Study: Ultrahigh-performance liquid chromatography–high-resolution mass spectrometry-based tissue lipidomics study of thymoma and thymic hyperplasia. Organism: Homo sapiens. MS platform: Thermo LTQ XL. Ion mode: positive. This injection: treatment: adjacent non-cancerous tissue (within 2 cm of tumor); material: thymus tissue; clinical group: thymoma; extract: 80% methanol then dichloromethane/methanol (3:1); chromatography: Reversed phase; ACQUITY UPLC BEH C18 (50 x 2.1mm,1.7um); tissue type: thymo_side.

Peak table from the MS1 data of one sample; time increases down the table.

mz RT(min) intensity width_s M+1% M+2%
667.506 14.85 1.2e4 8 43 -
600.517 14.85 9.0e3 37 40 -
834.714 14.85 6.3e3 19 69 -
818.683 14.85 5.5e3 14 - -
908.729 14.85 4.4e3 8 - -
236.167 14.85 3.5e3 11 - -
173.201 14.85 3.4e3 12 - -
636.627 14.87 5.4e4 7 41 -
656.580 14.87 3.5e4 18 35 -
666.600 14.87 2.7e4 7 38 -
684.611 14.87 2.4e4 15 46 -
920.752 14.87 1.4e4 16 62 -
628.548 14.87 1.1e4 83 - -
735.493 14.87 6.4e3 6 - -
694.632 14.87 5.3e3 12 - -
872.731 14.87 4.4e3 10 - -
925.708 14.87 3.9e3 11 - -
644.636 14.87 3.5e3 31 - -
668.616 14.88 4.8e4 6 36 -
645.540 14.88 1.1e4 6 62 -
850.710 14.88 6.8e3 21 56 -
1001.820 14.88 6.1e3 13 65 -
980.789 14.88 5.3e3 12 - -
695.635 14.88 4.7e3 4 - -
722.626 14.88 4.2e3 8 - -
854.697 14.90 2.5e4 9 63 18
876.724 14.90 1.1e4 13 50 -
936.763 14.90 9.1e3 10 52 -
996.306 14.90 5.3e3 7 79 -
726.621 14.90 5.3e3 16 - -
847.718 14.90 3.8e3 14 - -
764.572 14.90 3.7e3 31 - -
612.590 14.90 3.5e3 16 - -
632.632 14.92 7.3e4 6 29 7
677.689 14.92 1.3e4 5 40 -
682.485 14.92 5.6e3 12 - -
662.642 14.92 5.5e3 16 - -
370.294 14.92 4.1e3 66 - -
698.590 14.92 4.0e3 19 - -
114.054 14.92 3.7e3 42 - -
